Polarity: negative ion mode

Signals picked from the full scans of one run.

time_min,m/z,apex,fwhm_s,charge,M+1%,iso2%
9.00,242.859,2.8e1,6,-,-,-
9.01,344.846,2.8e1,13,-,-,-
9.01,117.924,1.3e1,43,-,-,-
9.03,243.854,1.7e1,8,-,-,-
9.05,240.855,3.3e1,16,-,-,-
9.05,244.850,2.4e1,9,-,-,-
9.05,778.878,2.4e1,13,-,-,-
9.05,137.005,2.1e1,23,-,-,-
9.05,673.941,2.1e1,11,-,-,-
9.05,629.971,1.6e1,8,-,-,-
9.05,641.582,1.3e1,10,-,-,-
9.06,143.893,3.2e1,10,-,-,-
9.06,626.960,1.6e1,10,-,-,-
9.06,783.903,1.6e1,10,-,-,-
9.08,526.086,3.8e1,9,-,-,-
9.08,528.051,2.8e1,9,-,-,-
9.08,148.897,2.6e1,21,-,-,-
9.08,529.046,2.2e1,12,-,-,-
9.10,780.889,3.0e1,17,-,-,-
9.10,342.849,1.9e1,12,-,-,-
9.10,525.713,9.1e0,9,-,-,-
9.10,445.684,8.4e0,7,-,-,-
9.11,307.775,3.6e1,12,-,-,-
9.11,190.886,2.4e1,7,-,-,-
9.11,316.758,1.6e1,6,-,-,-
9.11,321.745,1.4e1,14,-,-,-
9.13,261.817,1.8e1,13,-,-,-
9.13,184.884,1.7e1,12,-,-,-
9.15,299.775,1.9e1,6,-,-,-
9.15,671.935,1.2e1,7,-,-,-
9.17,126.899,8.1e0,17,-,-,-
9.18,180.936,1.7e1,7,-,-,-
9.18,123.966,1.1e1,10,-,-,-
9.18,204.888,1.0e1,8,-,-,-
9.20,246.851,3.3e1,7,-,-,-
9.20,312.776,1.9e1,10,-,-,-
9.20,538.703,1.4e1,11,-,-,-
9.20,293.162,1.2e1,4,-,-,-
9.22,237.867,1.3e1,8,-,-,-
9.22,640.576,1.1e1,9,-,-,-
9.23,647.311,2.0e1,19,-,-,-
9.23,174.893,1.8e1,18,-,-,-
9.25,243.855,1.8e1,11,-,-,-
9.25,316.856,1.8e1,12,-,-,-
9.25,671.567,1.3e1,12,-,-,-
9.25,104.926,1.0e1,11,-,-,-
9.27,118.926,1.0e1,5,-,-,-
9.28,360.712,2.0e1,4,-,-,-
9.28,187.886,1.2e1,15,-,-,-
9.28,129.932,6.1e0,8,-,-,-
9.30,220.825,2.0e1,7,-,-,-
9.30,299.782,1.6e1,12,-,-,-
9.32,303.770,3.3e1,18,-,-,-
9.32,298.788,2.2e1,12,-,-,-
9.32,184.885,1.5e1,11,-,-,-
9.34,261.818,2.0e1,8,-,-,-
9.34,635.609,1.0e1,11,-,-,-
9.35,100.929,2.6e1,30,-,-,-
9.35,217.824,1.8e1,18,-,-,-
9.35,216.824,1.7e1,14,-,-,-
9.35,364.728,1.3e1,12,-,-,-
9.35,640.594,1.2e1,10,-,-,-
9.37,270.856,3.2e1,21,-,-,-
9.37,218.826,2.5e1,5,-,-,-
9.37,296.790,2.1e1,10,-,-,-
9.37,219.823,1.4e1,15,-,-,-
9.37,102.960,1.4e1,5,-,-,-
9.37,158.936,1.4e1,7,-,-,-
9.37,564.704,1.3e1,6,-,-,-
9.37,250.932,1.3e1,9,-,-,-
9.39,322.750,2.0e1,8,-,-,-
9.39,594.613,1.3e1,9,-,-,-
9.40,340.853,2.3e1,10,-,-,-
9.40,137.004,2.2e1,27,-,-,-
9.40,245.811,1.5e1,9,-,-,-
9.40,180.938,1.1e1,12,-,-,-
9.42,117.926,1.6e1,14,-,-,-
9.42,295.798,1.1e1,11,-,-,-
9.44,248.931,1.6e1,17,-,-,-
9.44,457.784,1.3e1,7,-,-,-
9.44,257.820,1.3e1,7,-,-,-
9.44,246.933,1.0e1,11,-,-,-
9.45,246.853,2.8e1,13,-,-,-
9.45,174.858,2.3e1,21,-,-,-
9.45,163.886,2.3e1,16,-,-,-
9.45,238.856,2.1e1,7,-,-,-
9.45,206.868,1.2e1,12,-,-,-
9.47,429.789,3.5e1,15,-,-,-
9.47,142.893,2.3e1,7,-,-,-
9.47,363.702,1.3e1,10,-,-,-
9.49,307.778,3.2e1,11,-,-,-
9.49,214.823,1.3e1,17,-,-,-
9.49,103.916,6.1e0,8,-,-,-
9.51,306.772,3.6e1,12,-,-,-
9.51,305.778,2.9e1,6,-,-,-
9.51,310.776,2.1e1,7,-,-,-
9.51,176.887,1.6e1,8,-,-,-
9.51,443.698,9.1e0,8,-,-,-
9.52,300.783,3.0e1,9,-,-,-
9.52,102.935,3.0e1,6,-,-,-
9.52,148.896,2.5e1,30,-,-,-
9.52,364.694,1.1e1,7,-,-,-
9.52,356.716,1.1e1,8,-,-,-
9.56,188.882,1.7e1,6,-,-,-
9.56,430.788,1.5e1,11,-,-,-
9.57,256.819,2.5e1,12,-,-,-
9.57,427.792,1.0e1,8,-,-,-
9.57,596.649,9.1e0,7,-,-,-
9.59,240.857,3.5e1,8,-,-,-
9.59,301.780,2.4e1,15,-,-,-
9.59,218.822,2.0e1,19,-,-,-
9.59,419.773,1.3e1,6,-,-,-
9.59,214.825,1.3e1,8,-,-,-
9.59,129.932,8.7e0,7,-,-,-
9.61,305.773,2.9e1,5,-,-,-
9.61,310.776,2.8e1,4,-,-,-
9.61,344.851,2.5e1,7,-,-,-
9.61,492.717,1.6e1,9,-,-,-
9.61,368.748,1.1e1,7,-,-,-
9.61,104.928,9.1e0,10,-,-,-
9.63,174.896,1.2e1,8,-,-,-
9.63,118.923,1.0e1,17,-,-,-
9.64,142.886,2.2e1,15,-,-,-
9.64,566.676,1.4e1,10,-,-,-
9.64,317.751,1.3e1,9,-,-,-
9.64,114.932,6.1e0,6,-,-,-
9.68,494.708,1.9e1,8,-,-,-
9.68,550.629,7.2e0,7,-,-,-
9.69,220.822,2.4e1,6,-,-,-
9.69,166.887,1.7e1,23,-,-,-
9.69,248.935,1.4e1,4,-,-,-
9.69,644.640,9.1e0,11,-,-,-
9.71,184.883,1.7e1,9,-,-,-
9.71,533.709,1.4e1,6,-,-,-
9.73,102.960,1.3e1,15,-,-,-
9.73,219.821,1.2e1,16,-,-,-
9.73,245.812,1.1e1,12,-,-,-
9.73,182.929,9.8e0,19,-,-,-
9.74,340.849,2.8e1,13,-,-,-
9.74,642.621,1.8e1,8,-,-,-
9.74,314.754,1.5e1,17,-,-,-
9.74,123.963,1.0e1,10,-,-,-
9.74,189.882,7.1e0,6,-,-,-
9.76,300.783,3.6e1,10,-,-,-
9.76,307.774,3.0e1,6,-,-,-
9.76,301.776,2.6e1,16,-,-,-
9.76,237.872,9.7e0,7,-,-,-
9.76,138.887,6.1e0,11,-,-,-
9.78,145.894,2.6e1,64,-,-,-
9.80,100.930,2.2e1,9,-,-,-
9.80,401.704,1.4e1,7,-,-,-
9.80,204.879,1.3e1,10,-,-,-
9.80,246.930,1.2e1,7,-,-,-
9.80,234.867,1.0e1,5,-,-,-
9.80,208.860,7.1e0,9,-,-,-
9.81,304.778,4.0e1,13,-,-,-
9.81,243.849,2.2e1,8,-,-,-
9.81,603.644,1.0e1,5,-,-,-
9.81,568.692,9.1e0,6,-,-,-
9.83,429.785,3.3e1,11,-,-,-
9.83,142.893,2.6e1,15,-,-,-
9.83,259.817,2.1e1,12,-,-,-
9.83,342.846,1.8e1,5,-,-,-
9.83,318.753,1.8e1,4,-,-,-
9.83,217.823,1.8e1,17,-,-,-
9.83,192.883,1.5e1,24,-,-,-
9.83,427.777,1.1e1,9,-,-,-
9.83,566.630,1.1e1,7,-,-,-
9.83,445.665,9.1e0,11,-,-,-
9.85,309.769,1.7e1,8,-,-,-
9.85,186.889,1.0e1,8,-,-,-
9.85,528.686,9.1e0,9,-,-,-
9.86,240.857,3.4e1,11,-,-,-
9.86,344.849,3.0e1,16,-,-,-
9.86,220.826,2.5e1,10,-,-,-
9.86,148.898,2.5e1,27,-,-,-
9.86,187.879,1.7e1,12,-,-,-
9.86,638.683,1.1e1,6,-,-,-
9.86,112.982,8.4e0,30,-,-,-
9.88,527.700,2.1e1,12,-,-,-
9.88,300.787,2.0e1,11,-,-,-
9.88,317.748,9.1e0,7,-,-,-
9.88,186.930,8.1e0,5,-,-,-
9.88,114.931,7.1e0,10,-,-,-
9.90,262.807,2.6e1,8,-,-,-
9.91,143.895,3.4e1,59,-,-,-
9.91,305.773,2.7e1,10,-,-,-
9.91,298.789,2.1e1,10,-,-,-
9.91,204.884,2.0e1,21,-,-,-
9.91,538.710,1.4e1,13,-,-,-
9.91,136.892,1.2e1,14,-,-,-
9.91,609.639,9.1e0,6,-,-,-
9.93,174.892,2.3e1,30,-,-,-
9.93,218.828,1.9e1,7,-,-,-
9.93,261.808,1.6e1,16,-,-,-
9.93,118.924,1.1e1,22,-,-,-
9.95,531.699,2.5e1,7,-,-,-
9.95,250.935,1.1e1,16,-,-,-
9.95,485.726,1.1e1,7,-,-,-
9.97,217.821,1.6e1,6,-,-,-
